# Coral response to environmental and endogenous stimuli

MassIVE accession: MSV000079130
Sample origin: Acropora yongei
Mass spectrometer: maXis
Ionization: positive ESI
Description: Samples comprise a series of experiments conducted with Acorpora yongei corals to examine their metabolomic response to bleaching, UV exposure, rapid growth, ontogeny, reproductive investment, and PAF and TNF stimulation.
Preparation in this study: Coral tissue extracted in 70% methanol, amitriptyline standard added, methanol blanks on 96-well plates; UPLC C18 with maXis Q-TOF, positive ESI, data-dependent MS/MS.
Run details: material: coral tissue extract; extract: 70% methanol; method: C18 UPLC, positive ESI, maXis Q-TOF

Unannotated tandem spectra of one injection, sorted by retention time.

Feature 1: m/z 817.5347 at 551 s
LARGE, over 15%: m/z 158.9644, 200.9411, 226.9538, 239.9580, 378.9037, 379.9232, 382.2893, 403.2069, 406.9521, 464.9067, 476.3087, 489.9068, 515.2790, 544.3195, 557.9009, 614.7190, 629.8308, 729.3505, 735.8414, 809.6264, 813.4703, 815.4298

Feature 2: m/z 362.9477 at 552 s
LARGE, over 15%: m/z 90.9784, 158.9641, 226.9488, 258.1686, 263.1650, 361.1644, 361.3422
SMALL, up to 15%: m/z 91.9758, 158.9869, 159.1425, 236.9554, 249.1447, 303.1566, 343.3118, 360.7069, 361.1984, 361.2476, 361.2816, 361.3800

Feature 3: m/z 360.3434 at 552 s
LARGE, over 15%: m/z 100.9352, 106.9856, 140.9548, 143.0893, 158.9632, 159.9696, 170.1837, 199.1537, 223.1559, 226.9522, 231.0645, 243.0911, 318.2789, 345.1358, 358.3785

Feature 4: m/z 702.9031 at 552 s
LARGE, over 15%: m/z 158.9627, 226.9506, 270.9902, 294.9333, 362.9271, 364.2876, 365.2911
SMALL, up to 15%: m/z 214.0929, 287.0721, 301.1984, 314.8689, 329.2435, 335.1342, 360.3211, 362.3420, 363.2893, 367.2107, 446.8944, 490.0799, 491.8129, 566.7922, 699.5940

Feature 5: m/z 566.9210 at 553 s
LARGE, over 15%: m/z 226.9500
SMALL, up to 15%: m/z 90.9743, 158.9655, 186.1308, 192.9226, 226.8779, 227.1418, 294.9407, 315.8611, 360.3279, 369.2107, 379.1389, 386.1775, 395.1935, 433.1793, 451.2835, 452.3622, 461.3162, 484.8759, 532.3721, 564.3010, 565.3384

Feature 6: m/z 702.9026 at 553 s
LARGE, over 15%: m/z 135.0028, 208.1098, 226.9521, 294.9331, 362.3226, 362.9231
SMALL, up to 15%: m/z 172.9830, 227.9550, 230.9247, 298.9257, 298.9911, 306.2057, 354.9009, 362.3519, 363.9252, 365.1467, 366.1349, 366.9008, 393.2991, 412.2393, 430.9182, 451.8882

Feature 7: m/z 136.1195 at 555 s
LARGE, over 15%: m/z 86.9907, 106.0642, 120.0798, 121.0879, 122.0894, 134.0929
SMALL, up to 15%: m/z 91.0558, 92.0556, 93.0742, 94.0676, 96.0877, 103.0531, 105.0527, 115.0507, 117.0561, 118.0673, 119.0712, 121.9941, 122.9743, 124.0736

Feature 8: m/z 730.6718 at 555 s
LARGE, over 15%: m/z 393.2939, 394.3018
SMALL, up to 15%: m/z 156.9426, 226.9511, 232.9094, 253.8717, 262.1091, 311.9291, 320.8474, 326.0358, 336.9165, 338.1817, 360.3273, 375.9325, 394.3702, 395.3082, 396.3013, 414.2614, 457.0720, 602.4421, 667.4120, 677.7967

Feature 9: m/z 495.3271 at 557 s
LARGE, over 15%: m/z 135.0031, 158.9647, 213.9966, 226.9537, 233.0349, 248.9374, 263.1131, 333.2129, 353.1790, 357.1397, 381.2934, 455.1313, 487.1319, 493.2699, 493.3035
SMALL, up to 15%: m/z 217.0615, 310.9117, 318.8078, 447.2095

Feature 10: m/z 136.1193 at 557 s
LARGE, over 15%: m/z 106.0653, 120.0815, 121.0878, 122.0922
SMALL, up to 15%: m/z 92.0521, 103.0512, 104.0520, 107.0717, 108.0793, 115.0576, 118.0650, 119.0734, 119.0886, 131.0437, 133.0906, 134.0983

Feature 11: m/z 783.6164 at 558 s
LARGE, over 15%: m/z 226.9503, 393.2955, 394.2963, 413.2653, 414.2588
SMALL, up to 15%: m/z 174.9521, 189.0150, 200.9515, 233.0288, 243.9325, 308.9008, 371.8817, 379.9156, 389.1564, 409.2997, 414.2849, 443.9161, 447.9128, 520.8372, 538.8307, 556.8459, 582.7899

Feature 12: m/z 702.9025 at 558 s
LARGE, over 15%: m/z 158.9678, 226.9502, 294.9363, 362.9319, 393.2869
SMALL, up to 15%: m/z 107.9676, 125.9454, 200.1405, 227.9556, 228.9606, 333.1617, 353.9014, 358.3368, 362.8567, 396.8459, 413.2753, 431.9092, 444.3607, 462.8916, 480.8536, 544.4583, 699.3671

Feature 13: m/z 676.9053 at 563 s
LARGE, over 15%: m/z 182.9086, 200.9501, 270.9790, 336.9301, 409.0215, 531.1840
SMALL, up to 15%: m/z 135.0029, 135.0584, 164.0782, 201.9550, 226.9499, 243.9353, 289.1626, 310.9114, 315.0696, 320.1984, 366.9011, 378.9067, 408.2128, 642.4182, 657.4461, 674.5205

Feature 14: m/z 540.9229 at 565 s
LARGE, over 15%: m/z 177.1167, 197.9778, 200.9507, 226.9469
SMALL, up to 15%: m/z 158.9612, 231.0636, 251.1553, 264.9232, 269.2196, 270.9730, 291.8961, 371.1363, 381.1795, 411.2010, 418.2571, 454.8413, 538.3486, 538.5911, 538.8797

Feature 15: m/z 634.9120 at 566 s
LARGE, over 15%: m/z 158.9630, 159.9592, 226.9524
SMALL, up to 15%: m/z 227.2469, 227.9525, 228.0967, 230.9278, 249.1710, 264.0659, 294.9459, 328.9034, 378.9105, 430.8177, 432.9352, 451.8166, 516.2230, 529.4651, 547.2845, 631.3635, 633.3052, 633.3453, 633.3853

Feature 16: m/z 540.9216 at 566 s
LARGE, over 15%: m/z 181.0908, 197.9837, 200.9526, 201.9555, 222.1160, 237.1509, 265.1375, 265.9612, 510.3506
SMALL, up to 15%: m/z 135.0006, 158.9634, 226.9504, 227.9525, 317.0827, 336.3112, 393.3087, 404.3496, 408.7879, 473.3368, 495.3710, 499.3300, 538.5896

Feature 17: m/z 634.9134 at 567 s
LARGE, over 15%: m/z 158.9613, 226.9513, 565.8441
SMALL, up to 15%: m/z 135.0099, 179.0639, 216.9207, 219.1305, 263.1194, 269.2399, 277.1376, 277.2072, 294.9438, 294.9553, 297.8947, 311.9265, 323.1863, 331.1524, 359.1582, 381.9113, 389.1208, 490.8372, 581.2385

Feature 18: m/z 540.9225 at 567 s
LARGE, over 15%: m/z 158.9627, 174.9520, 200.9507, 239.0890, 280.8941, 477.3987, 538.5854
SMALL, up to 15%: m/z 135.0047, 165.0484, 169.0456, 226.9475, 265.9550, 268.9330, 270.9996, 272.0195, 291.2682, 311.2450, 347.3053, 472.2510, 475.1965, 515.3330, 539.2784

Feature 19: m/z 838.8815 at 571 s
LARGE, over 15%: m/z 158.9698, 226.9540, 273.1280, 362.9290, 430.9150, 498.8925, 566.8926, 568.8948, 634.8890, 702.8701, 749.8324, 759.8549
SMALL, up to 15%: m/z 294.9254, 355.2518, 431.9081, 498.9189, 499.8998, 501.2824, 541.9000, 634.8070, 747.4691, 770.8706

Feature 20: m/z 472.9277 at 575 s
LARGE, over 15%: m/z 135.0005, 200.9508, 226.9492, 270.9795, 311.9369, 324.1743, 387.3246, 471.3220
SMALL, up to 15%: m/z 129.9840, 153.1343, 156.0641, 158.9288, 201.9588, 235.1295, 267.1180, 270.2497, 294.9341, 326.8997, 336.9503, 338.1240, 426.7914, 471.2321

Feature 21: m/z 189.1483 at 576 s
LARGE, over 15%: m/z 119.0732, 134.0971, 135.1024, 148.1115, 149.1183, 170.0951, 172.1074, 173.1066, 174.1289
SMALL, up to 15%: m/z 118.0698, 123.0850, 128.9604, 135.0654, 146.0971, 149.8422, 150.1274, 160.1103, 174.0921

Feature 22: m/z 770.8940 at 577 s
LARGE, over 15%: m/z 226.9496, 294.9392, 362.9220, 363.9183, 430.9099, 767.5209
SMALL, up to 15%: m/z 158.9654, 184.0712, 291.1517, 359.8891, 364.8633, 364.9470, 394.8920, 413.2613, 428.9184, 432.8305, 435.8791, 484.8529, 498.8218, 498.8954, 561.1321, 696.8296

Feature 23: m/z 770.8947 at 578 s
LARGE, over 15%: m/z 151.1463, 158.9651, 208.9525, 226.9526, 227.9536, 294.9380, 336.9401, 362.9258, 430.9168, 566.8254
SMALL, up to 15%: m/z 107.9636, 184.0654, 216.9193, 227.2744, 228.9547, 270.9771, 414.2755, 427.8661, 471.2360, 481.3079, 508.8665, 619.5145

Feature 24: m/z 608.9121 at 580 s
LARGE, over 15%: m/z 158.9648, 200.9521, 265.9680, 336.9281
SMALL, up to 15%: m/z 129.9869, 132.9648, 132.9863, 135.0031, 202.9581, 209.0767, 249.1613, 270.9732, 272.9142, 283.2618, 301.2131, 320.8627, 349.1935, 362.9224, 395.1720, 577.8872, 581.8073, 587.5049

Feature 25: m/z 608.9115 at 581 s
LARGE, over 15%: m/z 200.9511, 226.9476, 336.9286
SMALL, up to 15%: m/z 134.9984, 138.0679, 174.9546, 192.9201, 201.9610, 243.9435, 266.9653, 268.9428, 270.9702, 306.1957, 310.1365, 329.2487, 337.0455, 357.2072, 384.8144, 385.2791, 407.3329, 434.8841, 606.4366

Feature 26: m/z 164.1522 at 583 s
LARGE, over 15%: m/z 120.0797, 134.0959, 135.1029, 136.1063, 148.1114, 149.1175
SMALL, up to 15%: m/z 60.9382, 92.0518, 106.0670, 107.0573, 107.0717, 119.0683, 121.0837, 121.9876, 122.0976, 132.0750, 133.0708, 134.1185, 146.0969, 147.0918, 148.1318, 157.8466

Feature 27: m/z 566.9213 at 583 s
LARGE, over 15%: m/z 158.9629, 226.9513
SMALL, up to 15%: m/z 90.9818, 130.9840, 152.0425, 195.0957, 207.0458, 208.0923, 215.0950, 227.9513, 288.8779, 294.9383, 298.9185, 310.9319, 323.1998, 352.9125, 384.8174, 395.1219, 421.8589, 447.2125, 457.3533, 565.2952

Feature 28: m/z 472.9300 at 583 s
LARGE, over 15%: m/z 132.9846, 200.9517, 226.9487, 352.8826, 365.1566, 371.2859
SMALL, up to 15%: m/z 134.9987, 158.9638, 193.0939, 217.8034, 236.9392, 250.8842, 295.1490, 363.1362, 403.1853, 407.2918, 429.2611, 470.2583, 470.3058, 471.1823, 471.3050, 471.3318

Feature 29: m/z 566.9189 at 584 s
LARGE, over 15%: m/z 158.9631, 226.9501
SMALL, up to 15%: m/z 91.9812, 137.1292, 153.0553, 197.0773, 200.9573, 207.0974, 227.9541, 228.9479, 233.2258, 276.9119, 283.1194, 291.1861, 292.9514, 294.8757, 320.8679, 390.8415, 439.2478, 441.2939, 490.4175, 505.4496

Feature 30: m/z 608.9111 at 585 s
LARGE, over 15%: m/z 200.9520, 226.9491, 336.9223
SMALL, up to 15%: m/z 134.9984, 158.9637, 201.9570, 226.9796, 227.9611, 268.9554, 270.9740, 279.1915, 398.3962, 399.9947, 449.3108, 476.3501, 489.3116, 490.8404, 531.1554, 606.2783, 606.3910, 606.5527, 607.3648

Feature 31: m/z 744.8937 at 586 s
LARGE, over 15%: m/z 200.9526, 226.9482, 235.0924, 266.1621, 270.9826, 323.1497, 362.9318, 378.9021, 404.9132, 405.9207, 430.9064, 526.3594, 543.0689, 583.8598, 674.8678
SMALL, up to 15%: m/z 158.9637, 336.9256, 388.8455, 403.8529, 542.1278, 542.9576, 585.7656

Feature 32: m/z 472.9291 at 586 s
LARGE, over 15%: m/z 129.9860, 177.1114, 197.9900, 200.9532, 226.9491, 268.9433, 270.9832, 336.9240, 348.9085, 370.8987, 413.3144, 452.7851, 471.3031
SMALL, up to 15%: m/z 123.0406, 150.1271, 201.9515, 271.7300, 280.8967, 301.1558, 311.1425, 359.0178, 411.2051

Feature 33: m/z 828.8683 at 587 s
LARGE, over 15%: m/z 135.0053, 158.9583, 184.0787, 226.9498, 295.1360, 336.9213, 354.8953, 362.9209, 364.2453, 393.2854, 404.9117, 420.8851, 421.9048, 430.9188, 489.8960, 490.8636, 540.8741, 570.8639, 603.8126, 704.7347, 712.7402, 825.5743

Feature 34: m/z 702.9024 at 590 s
LARGE, over 15%: m/z 158.9633, 226.9520, 362.9275
SMALL, up to 15%: m/z 200.9518, 227.9597, 228.9523, 240.1980, 272.9820, 277.1342, 278.1921, 294.9384, 341.1684, 360.8953, 363.8503, 363.9291, 364.9254, 394.8498, 429.2991, 431.9174, 447.3692, 601.4722, 670.4510

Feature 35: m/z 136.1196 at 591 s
LARGE, over 15%: m/z 106.0632, 120.0805, 121.0871, 122.0915, 134.0945
SMALL, up to 15%: m/z 91.0560, 94.0669, 103.0530, 105.0590, 107.0671, 115.0591, 117.0560, 118.0607, 119.0777, 124.0756

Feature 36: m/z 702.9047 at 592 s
LARGE, over 15%: m/z 226.9504, 362.9209
SMALL, up to 15%: m/z 158.9612, 200.9535, 223.8145, 243.9462, 280.8889, 294.9383, 295.9483, 298.8794, 301.9010, 329.1541, 362.8426, 363.9276, 394.8907, 430.9124, 443.3469, 491.8573, 498.9180, 573.5021, 597.5457, 699.5303

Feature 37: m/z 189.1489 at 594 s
LARGE, over 15%: m/z 134.0961, 149.1181, 173.1069
SMALL, up to 15%: m/z 105.0691, 106.9028, 107.0613, 118.9643, 129.9587, 132.0818, 135.1010, 146.0943, 149.0875, 158.1016, 159.0886, 160.1124, 174.1153

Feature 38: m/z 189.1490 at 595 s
LARGE, over 15%: m/z 134.0960, 135.0986, 149.1187, 173.1041
SMALL, up to 15%: m/z 93.0782, 101.9672, 106.9029, 107.0779, 117.0727, 118.9645, 132.0706, 136.1104, 145.0716, 147.0921, 148.1077, 150.1199, 158.0993, 159.0918, 159.1119, 160.1086, 174.1261, 175.1096

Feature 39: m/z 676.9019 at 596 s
LARGE, over 15%: m/z 163.0700, 200.9506, 226.9503, 270.9769, 336.9303, 640.5070
SMALL, up to 15%: m/z 158.9624, 211.0860, 212.1022, 263.1674, 265.9632, 268.9369, 362.9187, 365.2367, 375.9485, 404.9302, 464.8235, 472.9035, 499.2228, 510.8736, 534.8361, 642.9319

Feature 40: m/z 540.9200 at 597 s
LARGE, over 15%: m/z 129.9827, 158.9693, 200.9522
SMALL, up to 15%: m/z 135.0008, 177.0855, 179.1067, 201.9649, 202.9914, 218.9245, 226.9533, 249.1321, 265.9649, 267.1151, 323.0899, 367.4430, 384.8185, 390.3036, 408.2253, 417.2740, 515.2565, 538.5811, 539.2742

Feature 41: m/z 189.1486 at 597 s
LARGE, over 15%: m/z 93.0707, 118.9648, 132.0571, 134.0964, 135.0993, 149.1203, 151.1241, 173.1106, 174.1068
SMALL, up to 15%: m/z 106.9011, 120.9614, 147.0901, 147.9312, 148.1104, 160.1130, 169.0327, 174.1265

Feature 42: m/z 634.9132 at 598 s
LARGE, over 15%: m/z 158.9639, 226.9524
SMALL, up to 15%: m/z 90.9739, 200.9549, 218.9154, 223.0900, 227.9541, 277.8437, 291.1526, 294.9437, 352.9207, 362.9249, 362.9700, 389.1324, 406.9071, 414.2828, 430.9181, 434.8939, 442.8093, 451.8718, 498.8945, 562.8937

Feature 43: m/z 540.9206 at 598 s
LARGE, over 15%: m/z 129.9863, 134.9997, 150.1274, 173.0722, 195.0948, 200.9522, 268.9322, 334.2415, 381.3047, 539.3014
SMALL, up to 15%: m/z 132.9895, 158.9615, 193.0804, 201.9632, 242.9348, 251.1337, 290.8267, 326.1716, 353.1937, 371.1793, 414.2666, 416.2417

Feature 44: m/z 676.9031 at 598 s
LARGE, over 15%: m/z 200.9501, 226.9502, 268.9506, 270.9787, 336.9290, 404.9115, 430.9211, 447.9200, 472.8970
SMALL, up to 15%: m/z 242.9262, 265.9549, 294.9615, 450.0038, 469.1679, 474.9331, 478.4427, 541.8852, 544.9825, 608.8746, 611.3030, 651.8704, 674.3678

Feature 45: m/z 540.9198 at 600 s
LARGE, over 15%: m/z 135.0024, 158.9593, 200.9496, 226.9485, 265.9673, 501.4125
SMALL, up to 15%: m/z 124.0759, 129.9814, 132.9823, 174.9462, 215.0307, 236.1371, 269.8730, 273.1030, 298.9115, 306.2122, 377.1801, 378.9074, 395.1692, 405.2123, 539.1754, 539.3648

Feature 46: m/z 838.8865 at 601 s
LARGE, over 15%: m/z 158.9648, 226.9493, 294.9415, 350.1241, 362.9218, 430.9082, 447.9112, 498.9017, 566.8843, 630.8005, 634.8799
SMALL, up to 15%: m/z 257.0839, 336.9596, 379.1915, 431.9228, 461.8958, 519.8533, 540.8782, 566.8166, 567.9323, 629.4217, 651.0644

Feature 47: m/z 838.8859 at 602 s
LARGE, over 15%: m/z 158.9635, 226.9508, 294.9379, 362.9239, 430.9111, 431.9181, 498.8977
SMALL, up to 15%: m/z 227.0592, 227.2002, 363.9233, 392.2212, 404.9231, 441.2827, 449.9454, 575.8055, 577.3730, 583.8757, 634.8688, 677.8555, 702.8545, 774.6407, 777.8511

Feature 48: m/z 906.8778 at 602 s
LARGE, over 15%: m/z 200.9465, 217.1065, 226.7625, 226.9493, 281.2121, 294.9592, 362.9218, 430.9089, 431.9114, 498.9000, 566.8884, 634.8823
SMALL, up to 15%: m/z 227.2242, 294.9344, 359.1666, 426.9115, 429.2338, 571.2063, 635.8925, 660.8234, 761.8708, 770.4257

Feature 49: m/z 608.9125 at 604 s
LARGE, over 15%: m/z 158.9687, 200.9520, 202.9853, 226.9487, 247.0939, 249.1521, 265.9566, 268.9450, 268.9684, 294.9304, 320.8857, 336.9276, 362.9242, 384.8566, 404.9109, 472.9049, 605.4381
SMALL, up to 15%: m/z 337.9333, 338.9378, 380.1664, 406.8343, 565.1947

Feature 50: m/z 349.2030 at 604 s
LARGE, over 15%: m/z 142.9532, 177.0930, 244.0469, 256.2654, 291.1454, 293.1456, 318.1288, 319.1448, 330.3701

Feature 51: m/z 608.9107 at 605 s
LARGE, over 15%: m/z 135.0036, 158.9598, 200.9518, 226.9534, 336.9236, 583.0080
SMALL, up to 15%: m/z 129.9869, 132.9855, 195.1025, 283.1077, 298.9102, 303.1504, 331.2625, 339.3453, 401.2282, 404.8986, 439.1461, 466.8666, 469.3210, 545.4729, 546.4634, 574.3761

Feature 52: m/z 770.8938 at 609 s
LARGE, over 15%: m/z 226.9511, 294.9380, 362.9276, 430.9146
SMALL, up to 15%: m/z 184.0671, 239.9628, 324.2234, 336.9200, 346.8701, 363.9289, 413.2612, 419.2054, 433.8910, 434.8782, 436.8726, 462.8680, 498.8900, 504.8626, 558.8289, 566.8251, 570.8474, 573.8597

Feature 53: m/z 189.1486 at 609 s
LARGE, over 15%: m/z 120.0848, 130.9565, 134.0965, 135.1054, 144.0806, 146.0966, 148.1097, 149.1164, 159.0990, 173.0977, 174.1270, 175.1145
SMALL, up to 15%: m/z 93.0684, 102.9561, 131.0567, 150.0001, 150.1205, 158.0914, 160.1148, 163.1255, 175.9953

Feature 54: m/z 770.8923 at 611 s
LARGE, over 15%: m/z 226.9501, 362.9269, 430.9121
SMALL, up to 15%: m/z 108.9479, 158.9619, 184.0786, 200.9533, 227.9464, 265.9581, 294.9399, 295.9331, 296.9419, 358.3062, 362.3068, 363.9240, 405.9362, 413.2657, 432.9223, 474.9535, 498.9006, 499.8907, 709.8367

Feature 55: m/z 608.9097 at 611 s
LARGE, over 15%: m/z 200.9510, 226.9540, 366.9088
SMALL, up to 15%: m/z 106.9504, 129.9863, 135.0019, 158.9649, 197.9782, 237.1082, 249.1602, 253.0961, 320.8648, 336.9299, 378.9378, 379.9263, 381.2892, 384.9352, 405.3189, 408.2410, 471.8358, 571.1776, 578.3391

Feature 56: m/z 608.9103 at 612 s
LARGE, over 15%: m/z 132.9855, 200.9527, 226.9520, 242.9272, 265.9658, 268.9341, 294.9400, 336.9280, 338.9264, 379.9124, 404.9185, 406.9188, 424.8918, 448.9088, 472.9018, 541.8486
SMALL, up to 15%: m/z 201.9528, 264.8666, 268.9601, 277.1486, 310.9163, 337.0504

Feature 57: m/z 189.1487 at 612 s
LARGE, over 15%: m/z 134.0965, 135.1024, 149.1211, 173.1017
SMALL, up to 15%: m/z 107.0847, 128.9633, 130.0640, 132.0736, 134.1746, 136.1042, 146.0930, 148.1061, 150.1256, 158.0977, 159.0877, 160.1009, 174.1086, 175.1185, 189.1452

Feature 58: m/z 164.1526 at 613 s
LARGE, over 15%: m/z 121.0888, 134.0952, 135.1042, 149.1189
SMALL, up to 15%: m/z 104.0502, 107.0724, 107.0888, 109.0917, 111.0879, 117.0712, 118.0638, 119.0737, 120.0825, 127.1435, 136.1112, 137.1136, 146.0949, 148.0866, 148.1130, 150.1158

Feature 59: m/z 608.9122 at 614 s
LARGE, over 15%: m/z 132.9900, 158.9622, 200.9526, 226.9529, 270.9828, 336.9253
SMALL, up to 15%: m/z 130.9916, 135.0012, 174.9552, 197.0811, 197.9706, 201.9584, 227.9565, 263.1236, 265.9671, 347.2101, 363.9313, 378.9237, 405.9016, 442.3044, 502.8739, 556.8400

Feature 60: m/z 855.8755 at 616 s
LARGE, over 15%: m/z 158.9654, 226.9507, 227.9504, 235.1414, 243.9380, 269.9877, 294.9451, 329.1196, 364.9247, 378.9142, 379.9184, 430.9096, 441.1768, 447.9193, 470.3232, 472.9026, 514.8984, 582.8780, 854.1686
SMALL, up to 15%: m/z 363.9255, 511.9086, 587.0286
